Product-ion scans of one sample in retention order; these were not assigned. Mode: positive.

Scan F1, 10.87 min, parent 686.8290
m/e Intensity
686.8305 100.00
679.4866 6.40
668.1470 6.65
667.8115 11.51
667.4810 9.52
563.4000 5.61
505.3543 9.45
447.3083 14.34
409.7854 5.86
389.2619 8.51

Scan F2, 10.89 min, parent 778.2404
m/e Intensity
730.8552 97.36
687.1628 73.88
447.3177 83.20
431.2941 66.36
409.7928 100.00
403.7693 65.92
319.1843 68.16
186.1283 69.04
177.1216 75.68
117.0963 74.76

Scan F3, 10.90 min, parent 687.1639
m/e Intensity
687.1639 100.00
679.4869 7.24
668.1527 4.15
563.3962 4.17
505.3556 4.99
447.3093 5.57
438.3044 3.33
409.2855 3.70
389.2646 3.79
117.0952 4.50

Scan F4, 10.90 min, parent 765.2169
m/e Intensity
765.2172 100.00
716.8522 4.47
716.5149 2.87
716.1844 3.36
687.5021 2.83
555.3869 3.38
447.3098 2.86
438.3062 3.47
405.2650 2.99
388.2552 3.23

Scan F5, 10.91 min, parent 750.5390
m/e Intensity
750.5399 100.00
702.8433 3.82
702.5017 7.21
702.1727 5.83
701.8371 6.51
701.4982 5.37
475.3241 5.37
446.3003 3.52
417.7879 4.08
313.2053 4.54

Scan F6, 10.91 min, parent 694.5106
m/e Intensity
505.3559 49.17
489.3374 66.55
467.3308 71.83
460.3275 64.70
447.3120 57.23
438.8044 67.09
438.3026 51.76
402.2731 66.02
331.2200 57.03
117.0950 100.00

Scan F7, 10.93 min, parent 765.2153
m/e Intensity
765.2172 100.00
497.8423 3.63
496.3453 3.74
439.2972 4.02
438.2980 3.58
410.2704 3.39
409.2794 3.53
389.2649 3.29
380.2527 3.39
177.1206 4.52

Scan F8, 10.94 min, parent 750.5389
m/e Intensity
750.5402 100.00
702.1727 6.81
701.8387 5.08
701.5034 6.18
679.4888 4.98
467.3319 3.36
438.3073 3.71
395.2652 3.23
389.2651 3.52
115.0797 3.34

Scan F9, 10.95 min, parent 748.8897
m/e Intensity
702.5067 57.52
702.1793 60.74
701.8404 94.63
701.5026 100.00
621.4467 41.11
505.3565 42.48
475.8253 49.39
446.3003 51.22
409.2787 39.43
388.2597 42.19

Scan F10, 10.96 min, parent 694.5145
m/e Intensity
554.3958 73.49
496.3497 90.92
491.3402 81.84
489.3389 79.93
438.3097 80.32
409.7807 76.12
409.2816 93.95
389.2696 100.00
373.2533 72.36
117.0973 98.10

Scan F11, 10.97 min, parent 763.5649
m/e Intensity
716.1818 58.94
687.1629 87.16
533.3655 62.50
526.3591 65.72
467.3304 100.00
438.3052 60.35
409.2831 66.41
381.2519 72.51
274.1920 56.05
157.1094 96.44

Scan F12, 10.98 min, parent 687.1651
m/e Intensity
687.1660 100.00
679.4881 2.92
563.4037 2.56
496.3479 3.03
467.3260 3.82
447.3114 4.45
438.8082 2.87
438.3051 3.12
409.2830 3.64
389.2686 3.82

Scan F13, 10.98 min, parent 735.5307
m/e Intensity
735.5297 100.00
687.8349 9.38
687.4987 20.83
687.1645 20.30
686.8329 8.91
482.3388 5.29
438.8091 4.66
438.3071 4.64
424.2898 5.75
186.1311 6.18

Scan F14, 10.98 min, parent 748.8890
m/e Intensity
702.1711 53.27
701.8379 100.00
701.5068 76.46
504.3453 47.49
496.3530 39.60
475.3252 50.98
467.8270 51.12
447.3140 60.99
446.8045 48.71
117.0949 47.19

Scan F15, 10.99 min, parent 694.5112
m/e Intensity
692.1696 55.27
496.3455 51.86
491.3401 65.82
467.3325 90.67
460.8127 59.96
447.3159 48.44
438.3046 100.00
402.7754 47.51
402.2769 63.04
375.2462 66.46

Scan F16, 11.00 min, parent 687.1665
m/e Intensity
687.1665 100.00
621.4454 2.64
563.4033 2.44
505.3593 2.72
496.3507 2.51
467.3280 3.40
447.3130 3.36
438.3060 4.25
409.2841 4.51
389.2693 3.00

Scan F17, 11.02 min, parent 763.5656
m/e Intensity
737.5242 62.70
720.8529 62.21
687.1737 100.00
686.8228 81.84
621.4381 58.35
613.9207 60.30
526.3642 58.35
497.3470 91.41
186.1286 61.23
115.0794 58.35

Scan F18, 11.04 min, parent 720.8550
m/e Intensity
720.8565 100.00
719.0092 4.89
718.5174 5.49
701.5078 5.53
563.3979 5.14
402.2666 5.18
389.2697 5.49
380.2647 8.23
351.2418 5.01
342.2347 6.73

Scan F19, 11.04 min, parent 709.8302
m/e Intensity
707.1797 18.30
706.8418 23.23
706.5040 23.14
706.1718 32.37
688.1693 16.24
687.8364 55.42
687.5021 47.17
687.1642 100.00
686.8323 81.59
447.3091 14.79

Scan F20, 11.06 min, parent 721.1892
m/e Intensity
721.1918 100.00
701.5029 5.15
685.7307 4.90
489.8448 5.15
467.8333 7.70
460.3304 7.53
447.3074 4.83
433.3057 6.52
409.2854 5.15
375.2486 5.73

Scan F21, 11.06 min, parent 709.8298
m/e Intensity
707.5031 15.50
707.1757 22.81
706.8449 39.75
706.5114 30.13
706.1780 60.60
688.1683 23.36
687.8300 41.53
687.5010 60.69
687.1620 100.00
686.8318 93.46

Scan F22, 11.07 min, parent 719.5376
m/e Intensity
716.5182 70.75
547.3824 98.14
505.3547 74.46
489.3433 100.00
447.3134 65.19
438.3060 74.07
373.2502 90.38
215.1574 77.39
175.1430 81.49
117.0958 63.72

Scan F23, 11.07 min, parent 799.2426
m/e Intensity
799.2386 100.00
750.8753 8.94
750.5294 16.53
750.2213 10.22
735.8718 8.56
687.4930 10.29
687.1824 15.48
490.3261 15.55
475.8241 10.22
99.0885 11.72

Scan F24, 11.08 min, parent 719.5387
m/e Intensity
621.4566 72.75
491.3419 68.60
467.3281 64.75
447.3114 100.00
433.2955 72.12
431.2943 67.29
402.2766 66.36
389.2657 85.60
313.2105 59.91
117.0951 81.10

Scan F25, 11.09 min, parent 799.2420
m/e Intensity
799.2415 100.00
750.5415 15.86
737.5256 8.61
687.4931 9.12
687.1587 10.84
667.4442 7.68
577.4017 12.93
526.3528 8.40
482.3248 10.05
461.3172 10.41

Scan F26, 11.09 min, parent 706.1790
m/e Intensity
706.1779 100.00
702.1630 13.16
687.4958 21.47
687.1622 49.34
686.8307 30.74
679.4821 11.05
554.8983 12.60
447.3098 10.86
409.2852 11.55
313.2116 14.59

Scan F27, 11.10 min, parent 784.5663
m/e Intensity
784.5651 100.00
739.5186 8.41
737.5286 7.31
736.2011 24.17
735.8630 20.26
735.5246 10.50
687.4998 7.88
439.2958 10.97
438.3116 11.22
158.1029 8.61

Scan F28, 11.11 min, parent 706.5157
m/e Intensity
706.5146 100.00
687.4991 7.79
687.1627 10.14
686.8265 6.23
679.4880 5.07
525.3727 5.95
467.8299 5.12
438.3068 5.32
389.2694 6.06
255.1688 5.15

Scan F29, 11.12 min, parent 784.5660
m/e Intensity
784.5659 100.00
736.5338 6.51
736.2060 7.94
735.8644 17.11
735.5315 7.03
562.3914 6.03
555.3873 6.11
526.3691 7.62
511.3564 5.83
468.8249 6.35

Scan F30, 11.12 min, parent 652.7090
m/e Intensity
652.7085 100.00
562.8934 44.26
562.3930 44.58
556.3611 27.71
474.8104 26.12
432.2892 42.04
409.2952 24.84
366.2399 30.25
233.1838 42.04
157.0674 28.03

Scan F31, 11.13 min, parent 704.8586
m/e Intensity
702.1748 76.27
701.8391 100.00
701.5113 73.73
686.8295 82.62
563.3996 55.91
505.3648 68.85
447.3097 65.87
438.3091 44.29
409.2846 77.54
389.2646 46.19

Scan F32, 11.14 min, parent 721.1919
m/e Intensity
721.1929 100.00
467.3317 4.29
460.3214 3.46
447.3158 3.73
438.3056 2.85
431.3011 3.66
402.2799 2.49
389.2678 2.71
375.2512 2.66
117.0964 3.17

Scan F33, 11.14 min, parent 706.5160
m/e Intensity
706.5162 100.00
686.8337 5.78
679.4865 4.62
563.4014 4.68
505.3579 4.05
467.3348 6.09
447.3151 5.24
389.2695 4.43
313.2099 4.66
117.0963 4.81

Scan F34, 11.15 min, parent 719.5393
m/e Intensity
679.4992 74.61
496.3518 90.58
489.3430 100.00
460.3188 65.19
447.3141 94.04
438.3056 85.01
433.2979 75.78
431.2958 85.79
409.2853 78.66
389.2714 87.30

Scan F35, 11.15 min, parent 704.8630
m/e Intensity
701.8403 57.96
621.4424 69.87
563.4041 58.50
525.3710 60.55
496.3523 59.86
467.3293 75.44
447.3112 97.41
438.8153 63.82
409.2855 100.00
380.2673 78.22

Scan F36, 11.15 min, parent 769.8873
m/e Intensity
769.8920 100.00
734.5118 5.52
721.8636 5.35
721.5245 13.17
721.1909 16.78
720.8596 11.57
706.1804 6.96
482.8313 5.78
447.3159 7.74
371.2509 6.61

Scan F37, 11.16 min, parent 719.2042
m/e Intensity
621.4431 92.87
496.3539 71.88
467.3309 65.82
460.3210 77.73
433.2934 100.00
431.2995 73.83
409.2826 82.57
402.2771 82.03
389.2657 97.17
186.1346 69.24

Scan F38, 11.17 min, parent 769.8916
m/e Intensity
769.8922 100.00
722.1954 5.30
721.5291 17.18
721.1861 8.45
720.8551 7.39
533.3638 5.33
489.3469 5.48
433.2939 5.00
388.7639 5.33
380.2690 4.51

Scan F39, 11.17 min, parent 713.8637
m/e Intensity
553.3877 55.52
467.3332 72.95
460.3198 100.00
447.3092 55.22
433.2996 59.57
402.2748 64.84
373.7540 54.35
373.2518 77.64
344.2362 54.64
179.1247 54.05

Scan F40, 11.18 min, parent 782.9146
m/e Intensity
735.8683 83.84
735.5308 85.16
706.5183 89.06
525.3744 100.00
468.3196 73.78
467.3302 94.78
439.2942 79.49
438.8086 89.50
438.3059 92.14
409.7843 79.93

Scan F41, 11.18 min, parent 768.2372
m/e Intensity
737.5269 25.83
722.1924 22.41
721.8622 54.69
721.5187 100.00
721.1925 88.18
720.8553 65.19
505.3456 25.95
447.3126 21.80
389.2648 28.37
175.1388 21.19

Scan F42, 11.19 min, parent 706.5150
m/e Intensity
706.5159 100.00
679.4889 2.66
621.4448 2.57
505.3570 2.84
496.3492 3.17
467.3295 2.41
447.3142 3.63
438.3077 3.17
409.2847 2.78
380.2621 2.88

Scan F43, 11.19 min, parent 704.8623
m/e Intensity
679.4899 76.56
563.3997 51.17
467.3288 90.53
447.3139 85.35
438.8092 57.81
438.3055 100.00
409.2865 79.59
389.2667 93.95
380.2632 53.81
117.0957 51.07

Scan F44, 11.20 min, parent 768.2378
m/e Intensity
721.8588 34.03
721.5187 100.00
721.1886 67.38
720.8478 83.50
562.9040 25.42
475.3270 48.05
446.3036 25.42
431.3015 34.72
417.2809 26.81
347.2154 33.20

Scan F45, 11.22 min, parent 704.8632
m/e Intensity
679.4883 76.61
525.3749 51.90
505.3552 57.86
467.8348 52.39
467.3257 61.38
447.3146 69.92
438.3076 51.76
409.2865 100.00
389.2687 90.48
380.2607 69.24

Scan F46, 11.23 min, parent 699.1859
m/e Intensity
563.4027 57.37
505.3577 63.28
467.3266 87.30
447.3122 64.94
438.3051 100.00
409.2860 98.88
389.2687 68.36
380.2611 62.89
175.1405 64.40
117.0956 55.86

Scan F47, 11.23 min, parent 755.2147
m/e Intensity
755.2137 100.00
707.1833 8.65
706.8481 17.86
706.5138 15.76
706.1783 12.11
651.4603 8.07
482.3389 5.72
453.3114 5.57
380.2642 7.57
175.1390 5.57

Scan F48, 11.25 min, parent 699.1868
m/e Intensity
621.4459 44.43
525.3733 55.27
505.3583 51.07
496.3476 49.19
447.3128 73.29
438.8065 44.31
438.3067 100.00
409.2859 77.00
389.2696 73.14
175.1418 52.00

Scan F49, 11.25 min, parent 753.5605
m/e Intensity
707.1816 31.88
706.8480 70.46
706.5130 100.00
706.1819 98.93
679.4839 20.65
563.4039 18.54
511.3572 27.76
482.3333 26.49
447.3078 22.78
395.2675 25.54

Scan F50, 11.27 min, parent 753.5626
m/e Intensity
707.1799 51.95
706.8499 66.36
706.5139 62.40
706.1808 100.00
651.4639 17.37
569.9026 16.93
525.3749 16.55
489.3401 19.91
482.3353 17.00
453.3162 16.93

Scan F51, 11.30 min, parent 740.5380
m/e Intensity
740.5396 100.00
737.5304 13.82
721.8420 9.58
721.1910 14.77
720.8597 11.50
692.5098 10.71
632.4684 8.54
518.3524 8.15
467.3401 9.11
460.8173 9.75

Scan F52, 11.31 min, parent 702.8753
m/e Intensity
621.4481 74.27
525.3711 58.64
505.3572 59.42
496.3530 64.06
467.3314 90.67
447.3114 89.06
438.3078 62.50
409.2848 100.00
389.2691 62.11
380.2621 69.29

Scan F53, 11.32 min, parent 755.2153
m/e Intensity
755.2166 100.00
706.8494 7.06
706.5131 7.31
706.1784 6.09
679.4924 3.86
540.3826 3.52
496.3558 3.48
438.3112 3.31
424.2900 4.18
117.0964 3.58

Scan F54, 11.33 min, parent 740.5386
m/e Intensity
740.5386 100.00
737.5312 5.04
679.4860 5.47
547.3889 6.12
460.8322 4.91
460.3237 5.96
447.3142 4.07
433.2912 3.94
409.7896 4.21
402.2798 4.26

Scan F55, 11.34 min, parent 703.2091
m/e Intensity
679.4935 59.86
621.4465 69.87
563.4050 50.78
496.3521 69.58
467.3289 100.00
447.3140 75.24
438.3067 53.81
409.2841 93.55
389.2701 76.81
380.2648 71.04

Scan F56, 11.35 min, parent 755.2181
m/e Intensity
755.2183 100.00
737.5350 2.50
707.1884 3.38
706.8495 3.38
706.5151 7.19
511.8592 2.35
438.3049 2.55
429.2993 2.37
409.2862 3.41
389.2686 2.20

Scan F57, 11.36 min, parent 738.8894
m/e Intensity
737.2690 96.37
737.0211 83.35
621.4490 81.96
491.3407 97.77
447.3123 87.82
438.3088 100.00
433.2977 95.47
431.2961 97.32
402.2756 81.51
380.2663 91.01

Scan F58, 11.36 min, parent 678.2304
m/e Intensity
678.2297 100.00
675.2561 20.14
621.9295 30.94
591.5660 20.14
540.3804 25.91
451.3098 22.30
373.2538 44.36
352.7420 20.62
313.2072 22.78
131.0774 19.43

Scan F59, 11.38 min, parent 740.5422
m/e Intensity
740.5430 100.00
737.5441 4.64
518.3681 4.28
496.3611 5.48
460.3252 5.49
447.3101 4.35
431.2992 3.67
409.2839 5.65
389.2701 3.48
175.1411 3.60

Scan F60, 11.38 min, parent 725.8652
m/e Intensity
725.8677 100.00
706.8450 7.37
706.5138 8.91
706.1925 6.98
554.4027 5.72
467.3370 6.38
409.2883 6.41
389.2688 6.67
351.2453 5.69
175.1399 6.12

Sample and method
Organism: Mus musculus
Instrument: maXis
Run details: time: day after treatment: d18; material: feces; treatment: drinking water only (control); method: C18 reverse phase, positive ESI LC-MS/MS; treatment stage: Post-treatment
Tags: Metabolomics
